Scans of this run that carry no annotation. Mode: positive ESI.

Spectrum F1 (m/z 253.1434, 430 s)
83.0493 5
95.0857 4
107.0858 3
109.0650 3
109.1016 3
137.0962 6
139.0755 24
179.1069 13
189.1278 4
193.1228 4
207.1380 5
221.1175 4
235.1330 10
253.1435 100

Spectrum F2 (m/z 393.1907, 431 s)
95.0858 18
107.0856 15
121.1013 15
133.1013 20
145.1012 20
157.1014 16
175.1117 16
269.1538 16
329.1741 32
347.1839 20
357.1688 27
375.1807 39
375.2182 16
393.1886 100

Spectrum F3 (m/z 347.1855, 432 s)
119.0857 10
157.1013 9
159.1171 10
171.1156 14
185.1326 10
269.1542 9
283.1691 18
287.1643 10
301.0686 10
301.1795 20
311.1639 16
329.1385 13
329.1747 46
347.1844 100

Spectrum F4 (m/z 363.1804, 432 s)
107.0855 13
121.1013 13
145.1011 13
157.1017 14
171.1172 15
271.1691 19
281.1536 16
299.1638 33
303.1590 13
317.1749 29
327.1591 31
327.1955 13
345.1701 41
363.1792 100

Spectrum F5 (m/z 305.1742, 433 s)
109.0649 68
145.1013 11
151.0756 100
153.0912 10
159.1171 12
171.1172 10
227.1433 10
241.1595 9
245.1536 10
259.1691 16
269.1537 9
287.1277 13
287.1641 26
305.1737 47

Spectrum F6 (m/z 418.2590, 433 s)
81.0339 10
95.0491 14
112.0759 27
130.0864 31
133.1011 13
135.0807 11
147.1172 9
151.0755 44
163.0755 47
171.1175 9
189.1274 18
203.1434 10
400.2516 21
418.2600 100

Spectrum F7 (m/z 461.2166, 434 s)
93.0700 18
95.0856 18
105.0700 18
107.0856 19
109.0651 16
119.0856 24
121.1013 18
145.1014 21
147.0804 16
147.1169 16
425.1957 16
443.2042 23
447.3462 19
461.2115 100

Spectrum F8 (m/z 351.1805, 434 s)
109.1015 28
119.0857 34
121.1012 26
133.1012 27
145.1013 25
159.1171 26
171.1166 23
245.1538 32
259.1697 29
287.1640 54
305.1746 35
315.1586 45
333.1697 70
351.1791 100

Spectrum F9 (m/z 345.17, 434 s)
87.0444 7
107.0859 6
133.1013 6
145.1018 7
157.1018 10
159.1169 7
171.1168 11
197.1328 7
243.1380 6
281.1537 11
299.1641 15
327.1589 20
327.1972 11
345.1684 100

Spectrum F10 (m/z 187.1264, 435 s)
83.0857 19
88.0217 100
105.0482 4
142.0687 4
187.1266 53

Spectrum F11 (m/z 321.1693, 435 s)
107.0854 20
126.0218 23
133.1013 19
145.1013 19
159.1170 19
215.1432 18
229.1588 20
257.1537 34
261.1480 22
275.1637 32
285.1485 26
303.1586 53
303.1950 17
321.1684 100

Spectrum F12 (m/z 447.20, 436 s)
95.0856 87
107.0853 69
109.0649 75
109.1011 71
119.0858 95
121.1010 77
135.0806 69
149.0963 68
157.1013 75
159.1171 70
161.0964 72
383.1847 86
411.2260 100
429.2292 94

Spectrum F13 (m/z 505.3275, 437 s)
98.0966 4
105.0701 3
177.0917 4
389.2812 5
425.3183 4
469.3074 35
487.3174 100
505.3291 75

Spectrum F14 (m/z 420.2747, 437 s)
107.0856 9
109.0649 12
119.0859 9
121.0651 8
121.1012 11
133.1013 12
161.1322 8
164.1069 11
182.1179 32
189.1275 14
200.1281 32
384.2563 10
402.2655 31
420.2759 100

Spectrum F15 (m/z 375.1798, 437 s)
107.0857 11
119.0856 11
131.0857 10
133.1012 11
171.1166 12
283.1689 10
297.1845 12
311.1636 17
311.2005 14
339.1590 12
339.1964 10
357.1696 26
357.2067 14
375.1782 100

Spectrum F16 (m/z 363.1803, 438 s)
107.0858 12
133.1012 12
145.1010 13
171.1171 14
257.1534 15
271.1692 18
281.1536 16
299.1640 28
303.1588 13
317.1747 21
327.1589 20
345.1699 45
345.2072 14
363.1791 100

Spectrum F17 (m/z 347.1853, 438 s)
107.0859 10
119.0859 11
133.1014 10
159.1171 11
185.1324 10
199.1119 12
241.1586 11
283.1692 26
301.1430 10
301.1797 21
311.1639 18
329.1375 11
329.1747 35
347.1844 100

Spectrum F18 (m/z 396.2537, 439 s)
81.0702 48
82.0653 90
93.0699 55
169.1013 51
171.1169 54
172.0969 42
181.1015 43
183.1168 39
193.1014 47
195.1176 40
209.1329 46
249.1638 100
360.2329 44
379.1746 45

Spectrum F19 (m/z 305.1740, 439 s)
107.0855 15
119.0855 11
145.1011 13
157.1015 12
159.1169 13
161.0966 12
171.1170 17
185.1324 12
241.1593 19
245.1541 18
259.1691 27
269.1534 17
287.1640 48
305.1742 100

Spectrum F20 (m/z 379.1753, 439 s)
107.0855 31
119.0856 35
121.1014 30
133.1015 27
171.1174 32
269.1535 28
297.1483 28
315.1582 42
315.1956 46
343.1537 34
343.1912 41
361.1618 55
361.2053 50
379.1719 100

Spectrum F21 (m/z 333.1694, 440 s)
95.0857 16
107.0857 23
145.1013 24
159.1170 19
171.1169 18
183.1167 17
227.1441 16
241.1591 20
269.1536 31
287.1643 31
297.1479 20
315.1586 56
315.1956 27
333.1681 100

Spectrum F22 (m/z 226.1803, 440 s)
81.0700 25
83.0857 24
84.9598 16
93.0701 10
95.0856 20
97.0651 9
97.1015 11
107.0857 19
121.1012 19
162.0077 20
163.1484 28
180.1747 61
208.1703 9
226.1803 100

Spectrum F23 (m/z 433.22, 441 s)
93.0700 58
95.0857 68
107.0858 62
109.0650 68
109.1011 66
119.0857 78
121.1012 64
133.1013 75
147.1169 67
157.1017 68
177.0910 62
387.1784 65
397.2022 65
415.2160 100

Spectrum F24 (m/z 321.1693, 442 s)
107.0858 23
133.1015 21
159.1172 26
173.1332 24
215.1432 23
243.1381 24
257.1537 46
261.1488 22
275.1643 41
285.1479 33
285.1850 30
303.1587 58
303.1950 29
321.1685 100

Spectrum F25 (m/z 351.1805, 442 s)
107.0854 24
119.0855 27
121.1015 27
145.1012 24
159.1170 29
245.1539 25
259.1695 36
269.1537 26
287.1639 55
305.1746 24
315.1587 35
333.1696 67
333.2068 30
351.1788 100

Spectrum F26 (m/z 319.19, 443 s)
145.1014 31
157.1009 31
171.1169 39
185.1329 31
189.0911 34
227.1436 27
255.1373 33
259.1692 35
273.1505 38
273.1799 32
283.1691 36
301.1426 54
301.1792 57
319.1900 100

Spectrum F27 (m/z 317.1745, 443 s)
93.0698 13
107.0854 12
119.0856 13
145.1015 13
159.1166 12
171.1165 13
211.1484 14
257.1537 16
271.1693 25
281.1535 16
299.1282 13
299.1641 31
299.2000 15
317.1739 100

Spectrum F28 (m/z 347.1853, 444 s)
93.0701 9
107.0858 9
119.0854 9
145.1016 8
157.1014 11
159.1174 9
171.1170 10
241.1582 8
283.1690 16
301.1793 17
311.1635 14
329.1375 10
329.1749 28
347.1842 100

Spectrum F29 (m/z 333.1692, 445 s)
107.0856 15
133.1015 15
145.1013 17
157.1013 19
159.1167 14
171.1172 20
185.1324 16
227.1433 17
269.1534 28
287.1638 36
297.1480 16
315.1584 37
315.1958 32
333.1678 100

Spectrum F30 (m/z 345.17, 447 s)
107.0859 6
119.0856 7
133.1014 5
157.1013 6
171.1169 6
183.1175 5
225.1276 6
281.1535 9
299.1639 13
299.1999 6
309.1477 5
327.1586 18
327.1953 7
345.1681 100

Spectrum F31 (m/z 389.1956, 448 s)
91.0543 8
93.0700 13
109.0650 7
119.0858 8
133.1013 7
157.1014 9
218.0814 7
325.1795 12
327.1947 8
343.1907 10
353.1751 11
371.1847 21
371.2242 8
389.1944 100

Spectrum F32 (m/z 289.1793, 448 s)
83.0493 11
135.0806 22
145.1011 10
149.0963 100
173.0960 13
185.1329 10
187.1122 10
213.1277 21
229.1586 12
231.1378 26
243.1380 11
243.1741 10
271.1693 25
289.1796 46

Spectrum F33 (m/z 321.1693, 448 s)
119.0856 22
145.1013 21
159.1170 24
171.1168 19
173.1324 28
229.1591 26
243.1384 22
257.1538 41
261.1480 23
275.1643 41
285.1488 21
303.1587 60
303.1949 20
321.1687 100

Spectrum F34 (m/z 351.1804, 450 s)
95.0858 41
107.0857 45
119.0857 34
121.1010 34
133.1012 34
171.1172 37
259.1693 58
269.1533 38
287.1641 85
305.1747 51
315.1587 65
315.1959 46
333.1698 83
351.1790 100

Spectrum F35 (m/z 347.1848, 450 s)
119.0859 6
133.1009 8
157.1014 8
159.1173 7
171.1175 6
255.1748 6
269.1548 6
283.1691 15
287.1629 9
301.1427 7
301.1797 19
311.1637 12
329.1746 25
347.1843 100

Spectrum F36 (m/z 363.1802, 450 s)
107.0855 18
121.1008 15
145.1017 17
157.1016 15
159.1172 16
211.1488 16
257.1523 17
299.1639 31
303.1590 16
317.1749 27
327.1584 24
345.1699 49
345.2071 18
363.1789 100

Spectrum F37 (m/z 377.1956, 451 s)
107.0857 12
121.1011 13
145.1017 15
157.1013 12
159.1176 13
183.1170 12
295.1693 14
299.1639 12
313.1794 24
331.1903 15
341.1750 23
359.1482 14
359.1858 31
377.1944 100

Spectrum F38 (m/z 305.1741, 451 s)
145.1012 12
157.1015 14
159.1170 21
173.1327 11
185.1327 12
199.1481 15
227.1431 11
241.1584 16
245.1540 19
259.1693 30
269.1534 18
287.1271 18
287.1639 50
305.1741 100

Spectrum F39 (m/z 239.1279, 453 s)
83.0493 31
109.1013 22
111.0806 6
133.1013 8
135.0803 6
139.0756 10
151.1120 17
153.0912 17
179.1068 45
181.0861 18
193.1227 17
197.1174 99
221.1174 19
239.1277 100

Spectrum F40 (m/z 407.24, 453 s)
95.0496 4
107.0858 6
145.1023 5
175.1127 4
297.1862 5
315.1978 5
317.1728 11
325.1815 5
335.1830 100
343.1933 6
361.2046 4
371.1834 6
389.1989 5
407.2445 92

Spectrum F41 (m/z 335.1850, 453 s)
107.0854 18
119.0857 18
121.1013 15
133.1016 18
145.1016 19
151.1118 16
159.1170 18
173.1329 15
257.1536 15
271.1692 39
289.1798 27
299.1643 25
317.1747 54
335.1839 100

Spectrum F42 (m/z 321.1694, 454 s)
107.0855 11
109.0651 11
119.0857 11
121.1012 14
133.1014 11
159.1168 13
173.1324 11
215.1437 11
257.1541 23
275.1642 15
285.1492 16
303.1594 29
303.1953 13
321.1685 100

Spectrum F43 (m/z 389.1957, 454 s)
107.0857 8
109.0649 8
119.0857 9
159.1169 9
161.0966 8
297.1846 9
307.1689 9
311.1635 11
325.1796 15
329.1747 8
343.1891 12
353.1750 17
371.1851 29
389.1953 100

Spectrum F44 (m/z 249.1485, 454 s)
83.0493 10
95.0492 100
107.0857 13
111.0806 13
119.0857 18
161.0967 11
165.0547 21
175.1119 10
189.1274 14
203.1432 17
207.1383 13
221.1180 13
231.1382 18
249.1485 58

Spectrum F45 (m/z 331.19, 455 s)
107.0855 6
119.0856 7
157.1009 7
171.1169 7
211.1123 7
225.1288 6
267.1742 8
271.1691 7
285.1483 8
285.1850 13
295.1689 9
313.1430 9
313.1794 39
331.1891 100

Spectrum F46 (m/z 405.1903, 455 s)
81.0701 15
95.0855 15
107.0856 16
109.1013 16
119.0857 19
121.1012 15
133.1013 17
145.1014 15
159.1172 21
341.1753 23
369.1696 19
387.1734 27
387.2237 26
405.1884 100

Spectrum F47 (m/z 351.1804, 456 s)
107.0856 48
119.0855 41
121.1013 41
133.1015 41
145.1012 40
157.1016 41
213.1274 47
245.1533 49
287.1639 78
305.1740 63
315.1588 74
315.1956 44
333.1696 100
351.1791 95

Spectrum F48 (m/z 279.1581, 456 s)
107.0858 9
119.0857 9
145.1014 10
159.1170 11
173.1326 11
201.1274 9
215.1075 9
215.1438 11
219.1385 13
233.1171 12
233.1537 16
243.1386 9
261.1483 29
279.1571 100

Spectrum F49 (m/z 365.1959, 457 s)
125.0598 25
135.1168 17
173.1328 16
195.1381 15
219.1382 33
231.1747 52
259.1697 42
277.1798 100
283.1693 22
301.1790 36
305.1732 15
329.1746 23
347.1858 57
365.1951 45

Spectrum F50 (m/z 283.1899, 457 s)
95.0854 8
107.0855 9
121.1014 7
135.1172 6
145.1014 11
159.1169 11
163.1120 7
191.1071 7
201.1638 11
205.1231 7
205.1589 35
219.1747 38
247.1695 44
265.1800 100

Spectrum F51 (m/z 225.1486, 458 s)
95.0854 36
107.0856 60
109.1012 35
121.1013 64
133.1015 36
147.1169 46
149.0964 47
165.0910 37
165.1276 36
179.1069 37
189.1273 56
207.1024 53
207.1383 100
225.1490 60

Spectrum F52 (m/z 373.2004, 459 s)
81.0702 7
93.0700 7
95.0856 7
107.0857 8
119.0860 8
133.1016 9
145.1014 9
159.1176 8
309.1847 12
327.1584 10
327.1962 11
355.1537 11
355.1906 17
373.2007 100

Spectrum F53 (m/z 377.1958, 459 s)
95.0853 14
119.0857 12
133.1015 14
145.1014 13
157.1014 12
159.1171 12
285.1850 12
295.1692 12
299.1637 14
313.1800 23
331.1908 14
341.1753 21
359.1858 32
377.1941 100

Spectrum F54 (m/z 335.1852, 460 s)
95.0856 19
107.0856 22
119.0857 20
133.1017 21
157.1013 21
159.1172 25
171.1168 23
173.1327 21
257.1535 21
271.1693 40
289.1801 30
299.1641 33
317.1748 55
335.1837 100

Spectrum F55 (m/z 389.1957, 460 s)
93.0700 10
95.0856 8
105.0701 8
107.0858 9
109.0651 7
145.1013 8
157.1015 8
159.1172 8
169.1015 8
325.1804 10
343.1913 12
353.1760 8
371.1868 15
389.1945 100

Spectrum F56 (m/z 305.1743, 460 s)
107.0857 15
119.0857 15
157.1015 17
159.1170 17
171.1172 15
185.1329 17
199.1487 17
227.1439 14
241.1583 15
245.1538 21
259.1691 29
269.1535 20
287.1642 38
305.1732 100

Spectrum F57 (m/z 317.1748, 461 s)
145.1013 20
151.1119 36
155.0858 26
157.1014 28
197.1330 35
215.1436 38
219.1017 34
239.1436 21
267.1385 23
271.1691 20
285.1497 22
299.1635 33
299.2000 24
317.1740 100

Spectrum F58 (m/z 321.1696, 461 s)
107.0857 29
119.0859 22
145.1015 24
159.1172 25
171.1169 22
173.0957 21
173.1332 22
215.1434 27
257.1539 44
275.1642 33
285.1483 42
303.1586 54
303.1949 26
321.1685 100

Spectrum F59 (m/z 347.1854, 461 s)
107.0857 9
109.1011 7
119.0859 7
133.1014 11
135.0805 8
145.1009 8
157.1011 8
171.1171 9
269.1538 7
283.1689 17
301.1796 14
311.1639 13
329.1745 33
347.1841 100

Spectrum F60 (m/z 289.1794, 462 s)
119.0858 18
133.1013 21
145.1011 18
159.1170 26
173.0967 18
183.1168 16
187.1120 44
211.1483 17
213.1274 17
229.1590 37
243.1744 23
253.1588 32
271.1689 100
289.1797 92

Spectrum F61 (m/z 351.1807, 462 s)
107.0856 42
119.0857 41
133.1012 37
145.1010 37
157.1012 35
159.1170 47
245.1541 36
259.1693 46
287.1645 60
305.1747 58
315.1585 76
333.1695 95
333.2071 42
351.1790 100

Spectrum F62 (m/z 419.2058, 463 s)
95.0856 22
107.0856 27
119.0855 22
121.1015 18
133.1011 18
145.1014 23
149.0966 19
157.1015 20
159.1169 20
355.1917 21
383.1856 18
387.1837 20
401.1962 29
419.2008 100

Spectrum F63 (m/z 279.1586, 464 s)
107.0856 26
119.0857 22
121.1012 25
133.1012 25
145.1011 25
159.1175 27
161.0964 24
173.1323 31
201.1277 22
215.1436 28
219.1385 31
233.1535 54
261.1488 62
279.1578 100

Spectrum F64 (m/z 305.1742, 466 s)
135.0805 14
145.1012 17
157.1016 14
159.1171 17
171.1167 13
173.1328 19
217.1593 18
227.1428 13
241.1588 15
245.1537 21
259.1693 31
269.1534 20
287.1640 48
305.1734 100

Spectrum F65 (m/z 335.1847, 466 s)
105.0698 17
119.0858 17
133.1016 18
159.1171 24
171.1169 19
173.1326 16
187.1120 16
257.1550 17
271.1690 35
289.1797 24
299.1635 26
317.1746 49
317.2115 17
335.1840 100

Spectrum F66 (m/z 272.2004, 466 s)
99.0807 3
134.0965 25
158.0967 13
160.0757 4
174.1279 28
198.1275 5
214.1593 14
216.1387 53
231.1365 2
254.1908 2
272.2009 100

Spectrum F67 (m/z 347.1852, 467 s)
107.0855 11
119.0857 10
121.1013 9
133.1014 9
157.1015 10
159.1172 9
171.1172 12
185.1328 9
241.1589 9
283.1697 18
301.1796 21
311.1637 13
329.1745 29
347.1843 100

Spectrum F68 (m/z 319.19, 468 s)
107.0854 32
109.1013 30
133.1012 32
161.0963 30
171.1171 34
175.1121 30
217.1592 57
255.1743 37
273.1494 46
273.1823 33
283.1689 36
301.1434 45
301.1795 59
319.1899 100

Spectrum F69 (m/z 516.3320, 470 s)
93.0699 3
107.0855 4
135.0812 4
170.9457 3
266.1748 19
498.3229 42
499.5329 4
516.3325 100

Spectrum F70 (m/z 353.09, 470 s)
81.0701 9
87.0264 24
91.0543 9
93.0700 11
101.0421 100
105.0700 17
115.0579 12
117.0699 9
127.0577 32
131.0856 14
143.0857 15
157.1014 20
159.1171 30
353.0939 57

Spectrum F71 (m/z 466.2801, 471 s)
84.0447 10
102.0551 15
124.0758 8
128.0708 4
133.1015 3
142.0865 8
222.1496 5
234.1488 10
448.2699 100
466.2814 69

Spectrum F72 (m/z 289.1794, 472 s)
109.0649 22
119.0855 20
133.1012 18
145.1015 43
151.0755 22
171.1171 19
173.0959 24
187.1120 30
229.1592 21
243.1375 24
243.1745 22
271.1330 24
271.1693 53
289.1796 100

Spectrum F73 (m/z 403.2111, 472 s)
81.0703 15
95.0856 14
105.0700 16
107.0853 17
119.0855 18
131.0855 16
133.1012 18
157.1013 15
159.1173 14
171.1173 14
183.1174 14
339.1971 16
385.2007 28
403.2106 100

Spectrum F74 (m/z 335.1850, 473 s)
95.0855 18
107.0856 18
133.1012 18
145.1011 17
157.1015 18
159.1168 21
171.1173 17
271.1691 27
289.1795 26
299.1642 26
317.1386 24
317.1747 32
317.2120 22
335.1837 100

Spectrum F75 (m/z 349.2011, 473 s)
95.0854 19
119.0854 18
145.1015 28
157.1014 19
159.1169 26
271.1692 20
285.1485 19
285.1845 30
303.1584 18
303.1949 21
313.1791 26
331.1533 25
331.1905 46
349.1999 100

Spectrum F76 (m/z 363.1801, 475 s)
95.0857 16
107.0859 19
119.0857 16
121.1012 16
133.1013 16
145.1013 17
159.1171 17
271.1692 20
299.1642 37
317.1748 29
327.1582 22
345.1699 48
345.2062 17
363.1781 100

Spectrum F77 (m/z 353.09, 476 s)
81.0701 13
87.0264 24
93.0700 12
101.0421 100
105.0700 19
115.0579 12
117.0700 10
127.0578 30
131.0857 14
143.0858 18
157.1014 21
159.1171 27
293.2471 9
353.0942 55

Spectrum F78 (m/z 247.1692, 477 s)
105.0699 47
109.0650 56
124.0870 45
131.0858 47
145.1015 55
159.1169 54
173.1323 39
187.1119 55
187.1480 76
201.1272 55
205.1593 47
229.1223 46
229.1588 54
247.1700 100

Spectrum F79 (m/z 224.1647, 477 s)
136.0758 2
150.0914 3
152.1071 4
163.0994 4
164.1072 22
178.1225 4
206.1542 70
224.1649 100

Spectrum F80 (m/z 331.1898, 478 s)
107.0857 11
119.0858 10
145.1012 8
157.1020 10
171.1170 7
267.1743 14
271.1694 12
285.1496 9
285.1850 18
287.1611 11
295.1685 10
313.1423 10
313.1793 30
331.1891 100

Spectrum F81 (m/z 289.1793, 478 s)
95.0856 19
109.0647 22
109.1012 23
119.0856 22
121.1011 21
133.1015 22
145.1015 22
159.1173 24
185.1322 19
187.1120 28
229.1591 34
243.1748 31
271.1697 63
289.1791 100

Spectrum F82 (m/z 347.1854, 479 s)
93.0701 9
105.0699 8
107.0855 12
145.1010 8
159.1170 9
205.1229 11
255.1739 8
283.1692 12
291.1229 24
301.1797 16
311.1641 13
329.1746 28
329.2124 9
347.1846 100

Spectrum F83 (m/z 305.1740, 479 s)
107.0858 14
109.1014 12
119.0860 14
145.1016 11
159.1172 15
171.1172 11
187.1125 13
227.1431 15
241.1586 15
245.1539 21
259.1700 19
269.1533 14
287.1640 35
305.1731 100

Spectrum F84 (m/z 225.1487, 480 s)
99.0441 100
99.0806 48
107.0855 54
109.0651 33
121.1013 44
123.0805 33
149.0963 39
165.1277 39
167.1070 54
179.1425 30
183.1381 36
189.1272 26
207.1378 78
225.1488 53

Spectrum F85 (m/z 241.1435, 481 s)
95.0857 16
107.0856 29
119.0857 18
121.1013 98
125.0963 34
135.1170 100
145.1013 16
159.1172 19
163.1120 51
177.1274 25
181.1225 41
205.1226 53
223.1329 35
241.1427 51

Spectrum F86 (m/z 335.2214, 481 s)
81.0701 32
159.1172 32
171.1170 38
173.1328 43
205.1229 36
217.1223 31
219.1383 43
243.1383 39
271.1692 31
299.2006 41
305.2108 44
317.1746 38
317.2116 100
335.2215 70

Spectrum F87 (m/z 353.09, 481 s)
81.0701 12
87.0265 27
91.0543 12
93.0701 15
95.0859 12
101.0421 100
105.0700 21
115.0580 18
127.0577 35
131.0860 14
143.0857 15
157.1014 23
159.1171 34
353.0949 58

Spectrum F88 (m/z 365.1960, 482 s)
125.0598 23
139.0756 18
147.1170 30
161.1328 17
195.1380 18
217.1229 21
255.1746 20
273.1852 42
283.1689 21
291.1954 34
301.1794 52
319.1906 29
347.1857 100
365.1965 27

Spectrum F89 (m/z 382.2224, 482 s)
125.0597 7
139.0754 8
147.1170 7
195.1382 10
217.1224 6
255.1749 8
273.1848 18
283.1686 9
291.1949 21
301.1790 26
319.1906 18
329.1759 6
347.1858 100
365.1962 48

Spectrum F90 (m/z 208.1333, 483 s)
84.9599 54
102.9704 14
120.9810 8
125.9865 6
143.9970 21
162.0073 2
165.0788 3
208.1335 100

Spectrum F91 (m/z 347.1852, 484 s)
81.0702 9
93.0700 9
95.0857 10
107.0858 10
119.0857 9
133.1014 9
145.1016 11
157.1015 9
159.1170 10
283.1689 20
301.1796 21
311.1638 14
329.1743 26
347.1841 100

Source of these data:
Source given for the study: environmental samples
Instrument: Q Exactive
Latitude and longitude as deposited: 34.85 N, 121.49 W
Extract: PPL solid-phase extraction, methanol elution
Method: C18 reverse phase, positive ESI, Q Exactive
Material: seawater dissolved organic matter
Title: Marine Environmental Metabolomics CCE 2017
